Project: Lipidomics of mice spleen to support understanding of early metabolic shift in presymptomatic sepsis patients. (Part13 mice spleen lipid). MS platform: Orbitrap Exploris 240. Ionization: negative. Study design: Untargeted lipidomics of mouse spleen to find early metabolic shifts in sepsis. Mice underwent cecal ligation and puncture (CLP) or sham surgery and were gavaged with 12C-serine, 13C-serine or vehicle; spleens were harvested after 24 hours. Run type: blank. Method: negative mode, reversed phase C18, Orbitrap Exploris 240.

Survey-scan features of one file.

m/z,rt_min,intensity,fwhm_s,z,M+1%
514.833,10.98,2.8e4,13,-,-
731.176,10.99,3.0e4,74,-,-
506.132,10.99,2.6e4,25,-,-
387.097,10.99,2.5e4,13,-,-
241.883,11.00,2.7e4,25,-,-
805.195,11.01,2.3e4,25,-,-
566.774,11.02,3.5e4,9,-,-
204.957,11.02,3.1e4,28,-,-
609.826,11.02,2.4e4,15,-,-
293.884,11.02,2.4e4,25,-,-
313.054,11.03,4.5e4,12,-,-
686.772,11.05,3.5e4,34,-,-
243.947,11.05,2.6e4,32,-,-
281.854,11.05,2.4e4,7,-,-
381.859,11.06,2.7e4,7,-,-
223.848,11.06,2.4e4,16,-,-
241.056,11.08,2.7e4,31,-,-
298.156,11.08,2.4e4,11,-,-
634.822,11.10,2.8e4,47,-,-
517.111,11.10,2.5e4,10,-,-
744.139,11.10,2.5e4,41,-,-
362.940,11.11,3.4e4,19,-,-
250.980,11.12,2.9e4,72,-,-
577.085,11.13,3.0e4,28,-,-
582.816,11.13,3.0e4,8,-,-
616.839,11.13,2.7e4,26,-,-
491.359,11.13,2.6e4,20,-,-
264.853,11.13,2.3e4,7,-,-
722.795,11.15,3.6e4,109,-,-
780.760,11.15,2.9e4,12,-,-
603.809,11.15,2.7e4,38,-,-
458.861,11.15,2.5e4,5,-,-
462.116,11.17,2.7e4,40,-,-
634.761,11.18,2.3e4,6,-,-
521.845,11.20,2.9e4,11,-,-
680.756,11.20,2.9e4,30,-,-
566.774,11.20,2.6e4,8,-,-
460.875,11.21,3.1e4,23,-,-
660.000,11.21,2.8e4,7,-,-
479.800,11.21,2.6e4,17,-,-
690.843,11.22,2.6e4,8,-,-
621.788,11.22,2.6e4,17,-,-
211.949,11.22,2.3e4,13,-,-
617.227,11.23,3.4e4,4,-,-
515.115,11.23,2.5e4,29,-,-
319.889,11.23,2.4e4,23,-,-
318.852,11.23,2.4e4,10,-,-
804.197,11.24,2.9e4,11,-,-
506.133,11.24,2.8e4,9,-,-
254.924,11.24,2.3e4,7,-,-
755.760,11.25,2.8e4,61,-,-
281.950,11.25,2.6e4,34,-,-
514.833,11.26,2.4e4,7,-,-
530.867,11.27,2.9e4,5,-,-
836.779,11.27,2.8e4,4,-,-
232.840,11.27,2.7e4,17,-,-
400.783,11.27,2.4e4,14,-,-
661.996,11.27,2.4e4,12,-,-
511.962,11.28,3.2e4,4,-,-
254.917,11.28,2.5e4,27,-,-
306.919,11.30,2.9e4,50,-,-
626.253,11.31,3.2e4,77,-,-
491.830,11.31,2.3e4,24,-,-
238.932,11.32,2.3e4,21,-,-
436.877,11.33,3.3e4,12,-,-
342.825,11.33,2.5e4,9,-,-
587.835,11.33,2.5e4,5,-,-
573.790,11.33,2.2e4,4,-,-
262.857,11.34,3.4e4,11,-,-
323.997,11.34,3.4e4,73,-,-
503.066,11.34,2.3e4,13,-,-
504.804,11.34,2.3e4,25,-,-
462.879,11.35,2.7e4,24,-,-
390.873,11.35,2.5e4,43,-,-
699.802,11.35,2.4e4,4,-,-
308.935,11.36,2.5e4,26,-,-
654.807,11.37,4.9e4,39,-,-
309.174,11.37,2.9e4,13,-,-
305.900,11.37,2.6e4,55,-,-
208.937,11.37,2.5e4,9,-,-
223.848,11.38,2.5e4,33,-,-
251.786,11.38,2.2e4,3,-,-
359.871,11.39,3.5e4,11,-,-
250.980,11.39,3.3e4,50,-,-
589.833,11.41,2.7e4,31,-,-
411.881,11.41,2.6e4,35,-,-
836.777,11.41,2.6e4,7,-,-
519.850,11.41,2.4e4,7,-,-
298.156,11.42,2.8e4,3,-,-
225.025,11.42,2.6e4,36,-,-
748.742,11.43,3.0e4,14,-,-
221.852,11.44,2.3e4,9,-,-
671.797,11.44,2.3e4,12,-,-
238.932,11.45,2.6e4,14,-,-
362.940,11.45,2.5e4,7,-,-
644.788,11.46,3.6e4,41,-,-
790.782,11.47,2.6e4,17,-,-
281.854,11.47,2.5e4,8,-,-
241.883,11.47,2.4e4,39,-,-
379.156,11.47,2.3e4,7,-,-
448.099,11.48,2.8e4,11,-,-
272.959,11.48,2.4e4,9,-,-
244.849,11.48,2.4e4,49,-,-
273.918,11.49,3.5e4,17,-,-
342.824,11.49,2.5e4,13,-,-
577.084,11.49,2.5e4,10,-,-
603.809,11.49,2.4e4,8,-,-
625.803,11.50,4.2e4,13,-,-
336.931,11.50,2.5e4,4,-,-
805.195,11.50,2.5e4,18,-,-
254.924,11.51,2.4e4,10,-,-
566.774,11.53,2.4e4,12,-,-
370.886,11.53,2.4e4,15,-,-
513.169,11.54,3.0e4,61,-,-
703.748,11.54,2.4e4,13,-,-
280.825,11.55,3.9e4,67,-,-
521.991,11.55,3.1e4,94,-,-
515.115,11.55,2.8e4,18,-,-
635.759,11.55,2.7e4,10,-,-
410.898,11.55,2.4e4,12,-,-
505.802,11.56,3.7e4,109,3,61
206.840,11.56,3.3e4,7,-,-
544.184,11.57,2.9e4,11,-,-
253.773,11.57,2.3e4,22,-,-
755.761,11.58,3.2e4,18,-,-
387.097,11.59,2.7e4,35,-,-
576.173,11.59,2.2e4,7,-,-
328.881,11.61,3.3e4,31,-,-
227.495,11.61,2.4e4,5,-,-
326.904,11.62,2.8e4,30,-,-
790.782,11.62,2.6e4,10,-,-
309.174,11.62,2.4e4,16,-,-
626.253,11.64,2.9e4,33,-,-
232.922,11.65,2.3e4,3,-,-
628.806,11.66,3.2e4,10,-,-
279.857,11.66,3.0e4,10,-,-
243.947,11.66,2.3e4,19,-,-
587.837,11.67,2.6e4,15,-,-
320.849,11.67,2.3e4,9,-,-
305.917,11.69,5.2e4,13,-,-
587.978,11.69,2.9e4,104,-,-
693.790,11.70,3.2e4,30,-,-
617.226,11.70,3.0e4,50,-,-
585.981,11.71,3.5e4,32,-,-
577.085,11.71,2.5e4,10,-,-
686.772,11.72,3.7e4,34,-,-
603.809,11.72,3.0e4,20,-,-
227.493,11.72,2.9e4,54,-,-
573.789,11.72,2.7e4,5,-,-
280.905,11.72,2.7e4,128,-,-
564.830,11.72,2.4e4,10,-,-
696.793,11.73,2.9e4,9,-,-
388.874,11.75,3.2e4,17,-,-
634.822,11.75,2.8e4,32,-,-
361.889,11.75,2.8e4,17,-,-
441.892,11.75,2.4e4,21,-,-
589.833,11.76,2.9e4,12,-,-
635.760,11.76,2.5e4,7,-,-
329.085,11.76,2.4e4,10,-,-
254.924,11.76,2.3e4,9,-,-
293.885,11.78,2.6e4,14,-,-
305.900,11.79,2.6e4,27,-,-
563.832,11.79,2.5e4,15,-,-
447.923,11.79,2.4e4,19,-,-
379.156,11.79,2.4e4,18,-,-
227.796,11.80,4.1e4,7,-,-
712.838,11.80,3.0e4,75,-,-
680.756,11.80,2.9e4,3,-,-
748.744,11.80,2.5e4,17,-,-
308.935,11.80,2.4e4,7,-,-
690.843,11.80,2.3e4,5,-,-
518.832,11.82,2.8e4,38,-,-
595.121,11.82,2.7e4,21,-,-
508.816,11.83,3.9e4,16,-,-
836.777,11.83,2.7e4,6,-,-
259.897,11.84,2.9e4,11,-,-
556.814,11.84,2.5e4,8,-,-
223.848,11.84,2.4e4,4,-,-
448.099,11.86,2.8e4,17,-,-
201.822,11.86,2.4e4,19,-,-
491.829,11.87,2.6e4,36,-,-
367.906,11.88,2.4e4,30,-,-
248.850,11.89,2.3e4,17,-,-
712.775,11.90,2.7e4,26,-,-
565.281,11.90,2.5e4,11,-,-
514.833,11.91,3.7e4,8,-,-
755.760,11.91,2.9e4,3,-,-
254.924,11.91,2.4e4,5,-,-
298.156,11.93,2.3e4,11,-,-
712.837,11.94,2.9e4,4,-,-
582.817,11.96,3.2e4,11,-,-
204.957,11.97,2.9e4,51,-,-
585.980,11.97,2.6e4,7,-,-
281.950,11.97,2.4e4,25,-,-
631.817,11.98,3.2e4,101,-,-
211.949,11.98,2.2e4,21,-,-
804.197,11.99,3.2e4,42,-,-
508.817,11.99,2.4e4,3,-,-
273.881,11.99,2.4e4,5,-,-
328.880,11.99,2.4e4,18,-,-
